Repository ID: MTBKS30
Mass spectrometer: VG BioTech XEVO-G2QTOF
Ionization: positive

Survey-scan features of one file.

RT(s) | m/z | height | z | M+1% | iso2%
451 | 176.094 | 1.2e2 | - | - | -
451 | 90.510 | 1.2e2 | - | - | -
451 | 1004.832 | 1.7e2 | - | - | -
451 | 158.000 | 1.7e2 | - | - | -
452 | 110.019 | 4.2e2 | - | - | -
452 | 648.214 | 2.1e2 | - | - | -
452 | 113.017 | 1.7e2 | - | - | -
452 | 186.954 | 1.2e2 | - | - | -
452 | 251.135 | 2.6e2 | - | - | -
452 | 224.167 | 1.8e2 | - | - | -
452 | 186.982 | 1.8e2 | - | - | -
452 | 1006.825 | 2.4e2 | 1 | 58 | -
452 | 112.517 | 1.5e2 | - | - | -
452 | 184.984 | 2.7e2 | - | - | -
453 | 113.015 | 2.5e2 | - | - | -
453 | 130.049 | 2.4e2 | - | - | -
453 | 188.957 | 1.9e2 | - | - | -
453 | 177.052 | 1.8e2 | - | - | -
453 | 169.974 | 1.4e2 | - | - | -
453 | 186.960 | 1.3e2 | - | - | -
453 | 111.521 | 2.7e2 | - | - | -
453 | 147.929 | 1.9e2 | - | - | -
453 | 431.213 | 1.3e2 | - | - | -
453 | 1007.319 | 3.5e2 | - | - | -
453 | 139.985 | 2.0e2 | - | - | -
454 | 94.047 | 1.3e2 | - | - | -
454 | 163.038 | 3.0e2 | - | - | -
454 | 128.950 | 1.3e2 | - | - | -
454 | 281.243 | 1.2e2 | - | - | -
454 | 565.228 | 1.2e2 | - | - | -
454 | 1007.330 | 2.6e2 | - | - | -
454 | 113.020 | 1.9e2 | - | - | -
455 | 648.205 | 2.4e2 | - | - | -
455 | 1007.069 | 2.4e2 | 2 | 157 | -
455 | 169.982 | 1.3e2 | - | - | -
455 | 251.138 | 3.8e2 | - | - | -
455 | 140.996 | 1.5e2 | - | - | -
455 | 141.985 | 1.3e2 | - | - | -
455 | 190.958 | 1.1e2 | - | - | -
455 | 184.987 | 5.0e2 | - | - | -
455 | 156.991 | 1.2e2 | - | - | -
456 | 648.233 | 1.6e2 | - | - | -
456 | 199.167 | 1.2e2 | - | - | -
456 | 805.867 | 1.2e2 | - | - | -
456 | 649.226 | 1.2e2 | - | - | -
456 | 1006.830 | 2.2e2 | - | - | -
456 | 171.145 | 1.2e2 | - | - | -
456 | 90.505 | 3.0e2 | - | - | -
456 | 186.980 | 2.1e2 | - | - | -
456 | 147.933 | 1.5e2 | - | - | -
456 | 148.060 | 1.4e2 | - | - | -
456 | 269.211 | 1.4e2 | - | - | -
456 | 185.153 | 1.2e2 | - | - | -
457 | 251.136 | 3.1e2 | - | - | -
457 | 182.965 | 1.3e2 | - | - | -
457 | 113.017 | 1.8e2 | - | - | -
457 | 131.534 | 1.7e2 | - | - | -
457 | 295.225 | 1.6e2 | - | - | -
457 | 91.504 | 1.6e2 | - | - | -
457 | 156.988 | 1.2e2 | - | - | -
459 | 158.960 | 3.4e2 | - | - | -
459 | 128.951 | 1.6e2 | - | - | -
459 | 151.036 | 1.3e2 | - | - | -
459 | 181.162 | 1.2e2 | - | - | -
459 | 199.171 | 1.1e2 | - | - | -
459 | 110.020 | 2.7e2 | - | - | -
459 | 112.517 | 2.1e2 | - | - | -
459 | 223.994 | 1.4e2 | - | - | -
459 | 648.217 | 2.6e2 | - | - | -
459 | 269.214 | 2.0e2 | - | - | -
459 | 527.200 | 1.9e2 | - | - | -
459 | 251.150 | 1.5e2 | - | - | -
460 | 186.955 | 1.1e2 | - | - | -
461 | 305.076 | 2.4e2 | - | - | -
461 | 147.930 | 1.4e2 | - | - | -
461 | 595.273 | 1.2e2 | - | - | -
461 | 324.088 | 5.2e2 | 2 | 29 | -
461 | 308.614 | 3.6e2 | - | - | -
461 | 533.182 | 2.8e2 | - | - | -
461 | 328.626 | 2.6e2 | - | - | -
461 | 475.176 | 1.9e2 | - | - | -
461 | 512.139 | 1.5e2 | - | - | -
461 | 188.955 | 1.4e2 | - | - | -
462 | 1049.344 | 5.2e2 | 2 | 90 | -
462 | 556.258 | 5.0e2 | - | - | -
462 | 1050.853 | 2.8e2 | - | - | -
462 | 90.503 | 2.4e2 | - | - | -
462 | 539.162 | 2.1e2 | - | - | -
462 | 303.575 | 1.7e2 | - | - | -
462 | 530.172 | 1.6e2 | 2 | 76 | -
462 | 1075.307 | 1.5e2 | - | - | -
462 | 153.127 | 1.4e2 | - | - | -
463 | 1059.355 | 3.9e2 | 1 | 83 | -
463 | 130.048 | 2.9e2 | - | - | -
463 | 305.572 | 2.7e2 | - | - | -
463 | 327.089 | 2.4e2 | - | - | -
463 | 556.246 | 2.3e2 | 1 | 55 | -
463 | 559.672 | 2.2e2 | - | - | -
463 | 608.159 | 1.9e2 | - | - | -
463 | 346.600 | 1.5e2 | - | - | -
